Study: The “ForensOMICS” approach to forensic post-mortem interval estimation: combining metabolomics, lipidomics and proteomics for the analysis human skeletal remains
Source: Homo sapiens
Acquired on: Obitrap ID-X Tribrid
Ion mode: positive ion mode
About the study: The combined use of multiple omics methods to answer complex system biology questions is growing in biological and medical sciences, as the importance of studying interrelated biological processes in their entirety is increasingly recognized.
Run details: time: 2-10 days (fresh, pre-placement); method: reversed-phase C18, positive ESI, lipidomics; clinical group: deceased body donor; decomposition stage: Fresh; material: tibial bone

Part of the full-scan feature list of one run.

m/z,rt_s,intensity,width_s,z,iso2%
488.3600,431,2.9e5,61,-,-
683.5246,431,2.8e5,3,-,-
1040.8301,431,8.4e5,9,1,31
866.7072,431,6.9e5,11,-,-
1007.7955,431,6.8e5,19,-,-
832.6341,431,6.6e5,12,-,-
1005.7786,431,4.6e5,19,-,-
1009.8103,431,4.4e5,13,-,-
808.6295,431,4.3e5,9,-,-
810.6023,431,3.7e5,6,1,-
864.6915,431,3.5e5,21,-,-
947.6955,431,3.1e5,13,-,-
628.5518,432,1.7e6,6,1,-
913.6742,432,6.7e5,7,1,-
836.6974,432,6.0e5,7,1,-
810.6447,432,5.1e5,10,1,-
1024.7998,432,4.5e5,11,-,-
854.7054,432,3.9e5,9,-,-
797.6325,432,3.6e5,10,-,-
1018.7570,432,3.3e5,8,-,-
1010.7559,432,3.0e5,9,1,-
718.5738,432,2.8e5,6,-,-
556.5306,432,2.8e5,3,-,-
761.5495,432,2.8e5,15,-,-
945.6529,432,2.7e5,24,-,-
427.3580,433,3.0e5,4,-,-
948.7180,434,1.2e6,17,-,-
1036.7722,434,1.2e6,14,-,-
939.6897,434,1.1e6,12,1,-
861.6695,434,9.7e5,7,1,36
921.7581,434,9.4e5,21,-,-
892.7232,434,9.1e5,20,-,-
876.6613,434,6.4e5,48,-,-
1043.7722,434,3.9e5,5,-,-
852.6542,434,3.6e5,6,1,-
1006.7912,435,1.0e6,18,-,-
1066.8496,435,9.2e5,9,1,30
1124.8250,435,9.0e5,9,-,-
1096.7929,435,4.5e5,13,-,-
554.4632,435,4.1e5,9,-,-
887.6105,435,3.5e5,24,-,-
897.6791,435,3.4e5,17,1,-
835.6858,435,3.0e5,32,-,-
844.5873,435,3.0e5,33,-,-
968.7550,435,2.8e5,3,-,-
673.5303,435,2.7e5,2,-,-
422.3852,436,9.7e5,36,1,-
364.3431,436,5.0e5,43,-,-
654.5678,438,1.6e6,9,1,-
659.5159,438,1.4e6,25,-,-
879.6124,438,1.2e6,2,1,-
534.0536,438,1.1e6,2,-,-
513.3879,438,1.0e6,31,-,-
378.3591,438,9.9e5,42,-,-
834.6828,438,8.0e5,6,-,-
1024.8363,438,7.5e5,18,1,-
464.3745,438,7.1e5,7,1,64
771.0526,438,7.0e5,5,-,-
570.4218,438,5.7e5,9,-,-
827.6785,438,5.0e5,20,-,-
777.5782,438,4.6e5,13,-,-
1136.8769,438,4.1e5,4,1,-
1141.8230,438,4.1e5,14,-,-
651.1224,438,4.1e5,4,-,-
469.3619,438,3.9e5,20,-,-
1053.7709,438,3.7e5,8,-,-
470.3516,438,3.7e5,12,-,-
480.3906,438,3.5e5,9,-,-
815.0784,438,3.4e5,34,-,-
1016.8106,438,3.3e5,7,-,-
814.6767,438,3.2e5,9,-,-
798.6827,438,3.2e5,11,-,-
511.4405,438,3.1e5,5,-,-
627.1030,438,3.1e5,6,-,-
642.1128,438,2.9e5,4,-,-
924.6420,438,2.9e5,7,-,-
497.3889,438,2.9e5,29,-,-
735.0236,438,2.9e5,19,-,-
466.4113,439,8.3e5,35,-,-
554.5149,439,6.7e5,5,1,-
660.5211,439,4.0e5,13,-,-
598.4900,439,3.0e5,8,-,-
665.7978,439,2.7e5,11,-,-
770.6069,440,9.4e5,5,1,-
536.5047,440,7.5e5,5,1,-
798.6452,440,7.0e5,21,-,-
672.5269,440,6.8e5,34,-,-
654.5315,440,4.0e5,4,-,-
448.3386,440,3.0e5,15,-,-
564.0723,440,2.9e5,5,-,-
612.7622,440,2.8e5,9,-,-
549.0630,441,4.7e5,7,-,-
554.3932,442,2.8e5,11,-,-
612.5204,442,6.7e5,4,1,-
541.4155,442,3.0e5,40,-,-
522.5981,443,8.4e5,5,1,-
923.6938,443,6.6e5,22,1,-
790.5573,443,6.2e5,4,-,-
981.6822,443,4.9e5,7,1,-
539.3849,443,4.3e5,30,-,-
890.6573,443,2.7e5,4,-,-
967.7195,444,1.6e6,14,1,-
1028.7807,444,4.1e5,11,-,-
926.7152,444,2.9e5,18,-,-
538.5201,444,2.9e5,6,-,-
824.6985,444,2.8e5,5,-,-
775.2549,445,3.0e5,5,-,-
815.5601,445,3.1e5,5,-,-
782.5680,446,9.5e5,5,1,17
774.2540,446,3.7e5,4,-,-
445.3687,446,3.5e5,6,-,-
1023.8261,446,4.8e5,19,-,-
1027.7778,446,3.6e5,16,-,-
996.8072,447,2.9e5,14,-,-
436.4006,448,3.6e5,33,-,-
492.3647,448,2.8e5,15,-,-
919.7430,448,1.2e6,24,-,-
1050.8543,448,9.8e5,23,-,-
557.4457,448,8.7e5,139,-,-
548.7287,448,7.4e5,5,-,-
622.4408,448,4.1e5,21,-,-
943.7215,448,3.3e5,15,-,-
509.6996,448,2.9e5,16,-,-
539.7194,448,2.7e5,4,-,-
1022.8229,449,6.6e5,22,-,-
597.7522,449,3.3e5,25,-,-
1051.8583,451,6.7e5,20,-,-
736.6097,451,3.2e5,10,-,-
713.0105,451,2.9e5,30,-,-
524.7097,452,3.9e5,10,-,-
561.4501,453,4.1e5,5,-,-
1097.7971,453,3.1e5,36,-,-
796.6667,453,2.8e5,20,-,-
949.7135,454,1.7e6,22,1,-
850.6772,454,1.1e6,18,-,-
890.7077,454,5.4e5,18,-,-
930.7742,454,5.3e5,23,1,-
563.4678,454,5.0e5,4,1,-
748.5737,454,3.8e5,15,-,-
642.4795,454,2.7e5,16,-,-
598.0866,454,3.3e5,13,-,-
1016.8140,455,2.8e5,14,-,-
608.5259,455,8.9e5,5,1,-
1034.8597,455,6.0e5,10,1,-
794.6505,455,4.4e5,16,-,-
998.7961,455,3.6e5,12,-,-
888.1121,455,2.8e5,37,-,-
554.3931,455,2.7e5,16,-,-
916.7240,456,8.4e5,21,-,-
510.4374,456,7.3e5,33,-,-
539.5237,456,5.7e5,4,-,-
994.8238,456,4.8e5,20,1,-
902.7445,456,3.6e5,16,-,-
797.6328,456,3.4e5,24,-,-
818.6501,456,3.0e5,18,-,-
768.6349,456,3.0e5,16,-,-
668.9843,456,2.8e5,7,-,-
1048.8320,456,4.4e5,9,1,-
812.6193,456,4.3e5,8,1,-
968.8089,456,4.2e5,19,-,-
840.6548,456,3.2e5,8,1,-
612.4282,456,3.0e5,19,-,-
445.3687,457,5.3e5,4,-,-
866.6717,457,2.7e5,16,-,-
820.6666,458,3.8e5,20,-,-
808.5837,458,3.4e5,10,-,-
1073.3094,459,8.3e5,4,1,60
1072.3086,459,7.5e5,6,-,-
1100.3389,459,3.2e5,5,-,-
851.6804,460,5.9e5,19,-,-
587.4650,461,6.4e5,8,1,-
956.7896,461,1.4e6,14,-,-
933.7172,461,6.4e5,6,-,-
658.5416,462,1.0e6,6,1,-
822.6455,462,9.9e5,13,-,-
928.7594,462,8.1e5,15,1,-
875.7135,462,6.9e5,7,1,-
1008.7399,462,6.4e5,11,-,-
547.4728,462,6.0e5,6,-,-
964.7160,462,5.0e5,13,-,-
638.6085,462,4.2e5,4,-,-
854.7062,462,4.0e5,25,-,-
806.6144,462,3.7e5,6,-,-
581.5621,462,3.5e5,2,-,-
907.7020,462,3.3e5,19,-,-
827.6001,462,3.2e5,16,-,-
833.6386,462,3.2e5,23,-,-
1080.7989,463,8.7e5,5,-,-
1124.9775,463,5.8e5,4,1,-
745.6230,463,5.7e5,5,1,-
1042.8469,463,4.1e5,11,1,-
939.7684,463,1.1e6,18,1,-
884.7169,463,3.8e5,16,-,-
761.5465,463,3.5e5,9,-,-
616.4899,463,3.3e5,29,-,-
888.6926,463,3.2e5,21,-,-
1141.8238,463,2.9e5,7,-,-
1121.0904,464,1.3e6,3,1,30
1100.0208,464,1.1e6,5,1,-
967.7993,464,9.0e5,21,-,-
957.7944,464,8.4e5,7,-,-
626.6200,464,6.5e5,5,1,-
826.6763,464,5.9e5,12,-,-
917.7269,464,5.8e5,13,-,-
796.6294,464,5.6e5,18,-,-
1014.8015,464,4.7e5,25,-,-
1068.8654,464,4.7e5,15,1,-
914.7082,464,4.0e5,8,-,-
1041.8345,464,3.1e5,14,-,-
910.7340,464,1.2e6,14,1,-
502.4995,464,9.5e5,4,1,-
905.6954,464,5.9e5,33,-,-
611.6092,464,5.5e5,4,-,-
519.3777,464,4.8e5,6,-,-
854.6701,464,4.2e5,5,-,-
915.6933,464,4.0e5,16,-,-
998.8059,464,4.0e5,10,-,-
837.0913,464,3.9e5,18,-,-
421.3535,464,3.8e5,3,-,-
558.4177,464,3.8e5,21,-,-
846.6819,464,3.6e5,11,-,-
452.3229,464,3.2e5,30,-,-
686.5714,464,3.2e5,5,-,-
1004.8140,464,3.1e5,5,-,-
576.4763,464,3.0e5,4,-,-
597.7522,464,3.0e5,13,-,-
792.6343,464,2.9e5,9,-,-
622.4726,465,4.5e5,5,-,-
831.6374,465,4.1e5,13,-,-
684.5602,465,7.5e5,8,-,-
726.5884,465,4.9e5,8,-,-
582.5591,465,4.1e5,6,-,-
566.4784,466,1.3e6,5,1,-
668.6199,466,1.1e6,6,1,-
755.6047,466,2.9e5,3,-,-
549.4522,466,3.5e5,3,-,-
573.4884,467,1.0e6,6,1,-
1150.9932,467,8.8e5,5,1,36
966.7218,467,3.9e5,5,-,-
591.4986,467,3.3e5,5,-,-
922.7693,468,1.4e6,12,-,-
613.4807,468,1.1e6,6,-,-
993.7469,468,7.4e5,7,-,-
592.7547,468,7.3e5,3,3,-
852.6923,468,6.9e5,5,1,-
782.6504,468,6.8e5,10,-,-
754.6185,468,5.5e5,9,-,-
1052.8682,468,4.7e5,13,1,-
947.6951,468,4.3e5,20,-,-
996.7771,468,3.9e5,20,1,-
834.6483,468,3.9e5,16,-,-
951.8048,468,3.9e5,9,-,-
727.5918,468,3.7e5,6,-,-
1004.7986,468,3.5e5,4,-,-
899.6960,468,3.5e5,9,-,-
900.7302,468,3.3e5,5,-,-
598.4531,468,3.3e5,48,-,-
1026.8517,468,2.8e5,12,1,-
590.5147,468,2.8e5,3,-,-
931.6995,468,2.8e5,6,1,-
897.7573,468,2.7e5,8,-,-
949.7898,468,1.2e6,7,-,-
718.5750,468,1.1e6,6,1,-
829.6800,468,1.1e6,5,1,-
816.6406,468,8.6e5,5,-,-
637.5603,468,7.2e5,6,-,-
810.6816,468,7.1e5,5,1,-
808.6669,468,6.6e5,7,-,-
976.8131,468,5.9e5,29,1,-
808.6287,468,5.7e5,5,-,-
920.6881,468,5.0e5,13,-,-
823.6488,468,4.7e5,17,-,-
984.7487,468,4.1e5,9,-,-
532.3859,468,4.0e5,27,-,-
838.7121,468,3.9e5,6,-,-
869.7271,468,3.8e5,8,-,-
748.5818,468,3.7e5,3,-,-
519.0436,468,3.6e5,13,-,-
958.7973,468,3.5e5,13,-,-
1097.7962,468,3.2e5,5,-,-
422.3487,468,3.1e5,7,-,-
1013.7872,468,3.0e5,23,-,-
866.7069,468,2.9e5,10,-,-
1015.8092,468,2.7e5,23,-,-
881.6892,468,2.7e5,11,-,-
945.6521,469,3.4e5,3,-,-
549.0632,469,2.9e5,10,-,-
864.6916,470,5.3e5,8,1,-
868.7233,470,5.0e5,9,-,-
636.4467,470,4.2e5,23,-,-
891.7096,470,3.8e5,32,-,-
622.4405,470,3.4e5,7,-,-
760.6103,470,3.3e5,9,-,-
637.1154,470,3.2e5,8,-,-
546.5252,470,1.4e6,5,1,-
954.7709,470,8.8e5,7,1,-
780.6351,470,6.8e5,10,-,-
771.6387,470,6.5e5,5,-,-
926.7447,470,5.0e5,7,1,-
837.7013,470,4.5e5,8,-,-
586.5177,470,4.0e5,4,-,-
1016.8134,470,3.6e5,8,-,-
483.8794,470,3.0e5,8,-,-
803.6638,471,7.8e5,5,1,-
553.7256,471,5.3e5,7,-,-
673.4949,471,5.3e5,19,-,-
827.6799,471,4.6e5,13,-,-
423.3886,471,3.9e5,9,-,-
892.2981,471,3.8e5,3,1,70
837.0909,471,3.4e5,6,-,-
774.6011,471,3.4e5,4,-,-
612.7619,471,3.3e5,11,-,-
806.6511,471,3.3e5,6,-,-
518.4576,471,3.2e5,3,-,-
957.6827,471,3.1e5,6,-,-
694.6347,471,3.0e5,3,-,-
541.4152,471,2.9e5,4,-,-
651.1223,471,2.8e5,7,-,-
690.9975,471,2.8e5,22,-,-
752.6038,472,6.4e5,12,1,-
665.7977,472,3.6e5,4,-,-
836.6981,472,7.7e5,7,-,-
923.7739,472,6.9e5,12,-,-
812.6607,472,4.9e5,11,-,-
838.6747,472,4.7e5,7,1,-
830.6362,472,4.0e5,5,-,-
785.6525,472,3.9e5,3,-,-
367.3371,472,3.5e5,8,-,-
598.0866,472,3.2e5,3,-,-
700.5582,472,2.9e5,8,-,-
638.4724,473,1.3e6,148,-,-
744.5891,473,1.0e6,6,-,-
408.3695,473,8.4e5,44,-,-
844.0857,473,6.5e5,9,-,-
858.6026,473,6.1e5,3,-,-
612.4284,473,3.6e5,21,-,-
940.7233,473,3.5e5,11,-,-
888.1122,473,3.2e5,11,-,-
766.6186,473,2.9e5,10,-,-
612.5048,473,2.8e5,3,-,-
395.3571,473,2.8e5,11,-,-
746.5271,473,2.8e5,6,-,-
880.6162,474,3.5e5,3,-,-
476.3076,474,3.6e5,10,-,-
747.4072,475,4.6e5,5,-,-
759.5232,475,3.1e5,10,-,-
713.0096,475,2.8e5,4,-,-
599.5041,475,1.5e6,5,1,-
706.4967,475,1.4e6,6,-,-
750.5224,475,6.8e5,8,1,-
421.3536,475,5.0e5,11,-,-
757.0368,475,3.2e5,14,-,-
707.4944,476,1.5e6,8,-,-
469.3938,476,9.1e5,9,-,-
701.4109,476,3.6e5,7,-,-
848.5055,476,3.1e5,7,-,-
607.3912,477,7.9e5,5,1,-
664.5247,477,7.6e5,4,-,-
721.5079,477,7.5e5,6,-,-
731.4923,477,1.4e6,7,1,-
751.5548,477,1.2e6,9,1,-
639.4969,477,1.1e6,10,1,-
680.4265,477,7.9e5,4,-,-
648.4307,477,3.5e5,5,-,-
771.6392,478,6.5e5,7,-,-
775.6325,478,4.3e5,7,-,-
748.6106,478,4.1e5,18,-,-
646.9712,478,3.4e5,13,-,-
848.6613,478,5.6e5,7,-,-
880.6163,478,3.6e5,2,-,-
448.3382,479,3.4e5,8,-,-
549.0629,479,3.3e5,3,-,-
665.7977,479,2.9e5,6,-,-
598.0872,479,4.9e5,3,-,-
539.0503,480,3.4e5,3,-,-
747.6105,480,1.2e6,7,-,-
756.5353,480,9.2e5,4,-,-
820.5994,480,6.6e5,11,-,-
778.5483,480,6.2e5,7,-,-
563.7383,480,5.6e5,5,-,-
779.5852,480,4.9e5,7,-,-
620.4381,480,4.2e5,62,-,-
983.6970,481,7.2e5,8,1,-
749.0390,481,5.1e5,5,-,-
799.6540,481,4.9e5,11,-,-
660.9871,481,4.9e5,12,-,-
922.6689,481,4.1e5,5,-,-
487.3619,481,3.7e5,4,-,-
554.4637,481,3.6e5,5,-,-
629.4685,481,3.5e5,24,-,-
660.5173,481,3.4e5,41,-,-
583.4109,481,3.4e5,5,-,-
945.6516,481,3.2e5,8,2,-
812.6595,481,2.9e5,5,-,-
528.4379,481,2.8e5,13,-,-
598.4538,481,2.8e5,15,-,-
826.6761,481,1.3e6,6,1,-
772.6183,481,1.2e6,8,1,27
926.7150,481,1.2e6,15,-,-
978.7600,481,9.3e5,32,-,-
